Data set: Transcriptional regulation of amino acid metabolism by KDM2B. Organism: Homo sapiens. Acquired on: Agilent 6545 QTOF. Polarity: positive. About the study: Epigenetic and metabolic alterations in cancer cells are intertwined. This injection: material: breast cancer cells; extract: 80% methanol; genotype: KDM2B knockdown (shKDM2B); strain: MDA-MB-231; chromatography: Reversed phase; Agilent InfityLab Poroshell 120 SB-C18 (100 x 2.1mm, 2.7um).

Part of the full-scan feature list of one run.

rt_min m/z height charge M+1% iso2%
10.59 288.1950 2.4e5 - - -
10.59 463.9024 2.3e5 - - -
10.59 285.9129 1.6e5 3 53 -
10.59 143.1064 1.6e5 - - -
10.60 260.1849 3.7e5 - - -
10.60 302.1956 3.1e5 1 23 -
10.62 295.2571 6.4e5 3 67 -
10.63 442.3823 6.9e5 2 59 -
10.63 353.0473 2.7e5 1 20 -
10.63 195.1377 1.7e5 - - -
10.64 304.2110 2.8e5 - - -
10.64 330.2267 2.2e5 - - -
10.64 139.0750 1.8e5 - - -
10.65 242.1743 7.0e5 1 16 -
10.65 287.2322 4.8e5 - - -
10.65 448.2895 2.2e5 2 40 -
10.65 348.2012 1.7e5 - - -
10.66 177.1480 2.5e5 - - -
10.66 235.1686 2.1e5 - - -
10.69 197.1280 2.5e5 - - -
10.71 494.2231 2.4e5 1 23 -
10.73 205.1328 1.7e5 - - -
10.74 261.2166 1.2e6 - - -
10.74 198.1485 1.1e6 - - -
10.74 230.1746 3.4e5 - - -
10.76 183.1486 4.7e5 1 12 -
10.76 467.2998 3.0e5 2 48 -
10.77 277.1278 3.0e5 - - -
10.77 294.1537 2.2e5 - - -
10.77 285.2159 1.8e5 - - -
10.78 322.1850 4.9e5 1 15 -
10.79 350.2159 4.4e5 1 20 -
10.79 396.8002 2.8e5 2 69 -
10.79 334.1848 2.1e5 - - -
10.79 319.2406 1.7e5 2 47 -
10.80 666.8778 4.1e5 2 66 -
10.81 136.0213 2.2e5 - - -
10.83 255.1694 3.4e5 1 14 -
10.84 295.2571 4.3e5 3 62 -
10.84 442.3816 1.9e5 2 89 -
10.84 300.6002 1.8e5 3 69 -
10.84 232.0993 1.7e5 - - -
10.85 147.1376 4.5e5 - - -
10.88 160.0051 6.4e5 - - -
10.88 185.1530 2.6e5 - - -
10.90 457.4049 2.4e5 2 50 -
10.90 628.3821 1.8e5 2 38 -
10.91 299.9290 5.0e5 3 50 -
10.91 449.3904 5.0e5 2 61 -
10.91 200.1638 3.9e5 - - -
10.92 478.1063 9.4e5 1 21 8
10.92 510.0447 4.8e5 1 23 20
10.92 501.1818 2.8e5 - - -
10.92 305.2722 2.0e5 3 76 -
10.93 472.1200 7.9e5 1 25 10
10.93 297.0895 7.2e5 1 14 -
10.93 911.2418 1.7e5 1 49 -
10.94 136.0615 2.0e5 - - -
10.94 372.2400 1.9e5 - - -
10.94 357.0864 1.7e5 - - -
10.95 352.1322 1.2e6 1 18 4
10.95 264.1047 1.2e6 1 16 6
10.95 528.1789 2.5e5 1 33 -
10.95 864.4864 1.8e5 2 85 -
10.95 404.2639 1.8e5 1 24 -
10.95 211.1325 1.7e5 - - -
10.95 251.0731 1.6e5 - - -
10.97 425.1369 3.4e5 - - -
10.99 679.4363 1.3e6 1 37 9
10.99 340.2219 4.8e5 2 38 -
11.01 246.7041 2.1e5 - - -
11.01 300.5889 1.6e5 3 67 -
11.02 365.8058 3.0e5 2 50 -
11.04 387.8189 1.8e5 - - -
11.05 117.0910 1.1e6 - - -
11.05 185.1531 3.3e5 - - -
11.05 220.1538 3.1e5 - - -
11.05 231.1587 1.7e5 - - -
11.06 663.8597 5.0e5 - - -
11.06 884.4736 4.7e5 3 140 -
11.06 227.1273 4.6e5 1 15 -
11.06 663.6092 4.1e5 2 102 -
11.06 233.1166 3.8e5 - - -
11.06 664.3597 2.0e5 - - -
11.07 202.1798 5.9e5 - - -
11.08 103.1312 5.0e5 - - -
11.08 267.1223 5.0e5 - - -
11.08 249.1113 4.4e5 1 15 -
11.11 333.2567 8.0e5 2 43 -
11.11 299.2318 4.3e5 - - -
11.11 425.1369 4.2e5 1 20 -
11.11 326.2486 3.9e5 2 32 -
11.11 224.1276 1.5e5 - - -
11.12 274.2008 5.5e5 1 16 -
11.12 229.1430 3.5e5 - - -
11.12 243.1586 3.3e5 - - -
11.12 246.1693 2.5e5 - - -
11.12 364.2316 1.6e5 - - -
11.13 463.2066 3.4e5 - - -
11.15 292.1744 1.8e5 - - -
11.16 300.2604 2.0e5 3 52 -
11.16 449.8878 1.8e5 2 46 -
11.18 255.1695 1.3e6 1 14 -
11.18 204.1226 7.4e5 - - -
11.18 113.0598 6.0e5 - - -
11.18 352.2825 5.7e5 2 38 -
11.20 196.1329 6.7e5 - - -
11.20 224.1641 2.4e5 - - -
11.21 220.1539 1.1e6 1 9 -
11.21 105.0700 4.9e5 - - -
11.21 203.1272 3.9e5 - - -
11.21 217.1427 3.2e5 - - -
11.21 416.2658 2.2e5 1 28 -
11.22 231.1581 7.7e5 - - -
11.22 260.1849 7.5e5 - - -
11.23 103.1313 5.0e5 - - -
11.23 137.0958 2.9e5 - - -
11.23 91.0393 2.4e5 - - -
11.23 508.2651 1.9e5 - - -
11.23 153.0907 1.8e5 - - -
11.25 276.2166 1.9e5 - - -
11.25 183.1010 1.7e5 - - -
11.25 131.0101 1.6e5 - - -
11.26 295.0961 2.8e5 1 22 -
11.28 699.8840 2.3e5 2 72 -
11.31 365.2541 1.0e6 1 19 -
11.31 337.2227 8.5e5 1 16 -
11.31 320.1964 3.0e5 1 20 -
11.32 241.1429 1.7e5 - - -
11.33 183.1488 7.5e5 1 10 -
11.33 276.1796 5.1e5 1 12 -
11.33 163.1326 2.2e5 - - -
11.33 255.1586 1.9e5 - - -
11.34 352.3009 3.3e5 2 45 -
11.34 798.8279 1.9e5 - - -
11.34 798.6283 1.6e5 - - -
11.35 365.8057 2.2e5 2 49 -
11.36 416.8400 2.2e5 2 58 -
11.38 359.2898 9.8e5 2 42 -
11.38 235.1436 4.9e5 - - -
11.38 1019.7898 4.7e5 2 115 -
11.38 816.2354 3.5e5 - - -
11.38 373.3061 3.0e5 2 33 -
11.38 1020.5414 2.8e5 - - -
11.39 1020.0436 5.3e5 1 12 -
11.39 816.0331 3.2e5 1 20 -
11.39 816.4367 3.0e5 - - -
11.39 390.2477 1.9e5 - - -
11.40 243.2062 9.6e5 1 13 -
11.40 91.0565 2.8e5 - - -
11.40 1019.5411 2.3e5 - - -
11.40 351.2379 1.7e5 - - -
11.40 379.2695 1.7e5 - - -
11.41 206.2112 6.6e5 - - -
11.41 183.1347 4.0e5 - - -
11.41 816.6360 2.3e5 - - -
11.41 207.1375 2.0e5 - - -
11.42 105.0912 1.2e6 1 6 -
11.42 372.8144 4.4e5 - - -
11.42 394.8265 3.0e5 2 43 -
11.42 380.8298 2.0e5 - - -
11.43 163.1114 4.0e5 1 15 -
11.43 268.2011 2.8e5 - - -
11.43 237.1479 1.6e5 - - -
11.45 351.2124 3.5e5 2 43 -
11.45 369.0780 2.8e5 1 27 -
11.45 362.7511 2.3e5 2 39 -
11.45 231.1157 2.0e5 - - -
11.45 153.1271 1.6e5 - - -
11.45 959.8773 1.6e5 - - -
11.46 214.0889 1.2e6 - - -
11.46 345.2742 2.4e5 2 52 -
11.46 460.2918 2.2e5 1 25 -
11.47 744.6775 2.5e5 - - -
11.47 959.6762 1.8e5 - - -
11.47 177.1383 1.8e5 - - -
11.50 288.1950 2.1e5 - - -
11.50 290.1951 1.8e5 - - -
11.52 383.1798 3.3e5 1 19 -
11.52 428.2386 2.6e5 1 23 -
11.52 400.2070 2.0e5 - - -
11.52 221.1167 1.9e5 - - -
11.52 200.1637 1.5e5 - - -
11.53 155.1064 1.1e6 1 9 -
11.53 165.0908 2.8e5 - - -
11.53 569.9806 2.2e5 3 105 -
11.54 779.7006 1.6e5 - - -
11.55 779.4276 2.4e5 - - -
11.56 359.2899 5.0e5 2 46 -
11.56 367.3053 2.3e5 2 43 -
11.56 846.1653 1.6e5 - - -
11.57 372.8144 7.1e5 2 49 -
11.58 288.1950 2.0e5 - - -
11.58 276.2164 1.9e5 - - -
11.58 409.8053 1.8e5 2 61 -
11.58 714.6415 1.8e5 - - -
11.60 183.1487 7.4e5 1 12 -
11.60 231.1582 3.9e5 - - -
11.60 91.0565 3.0e5 - - -
11.60 842.4429 2.2e5 - - -
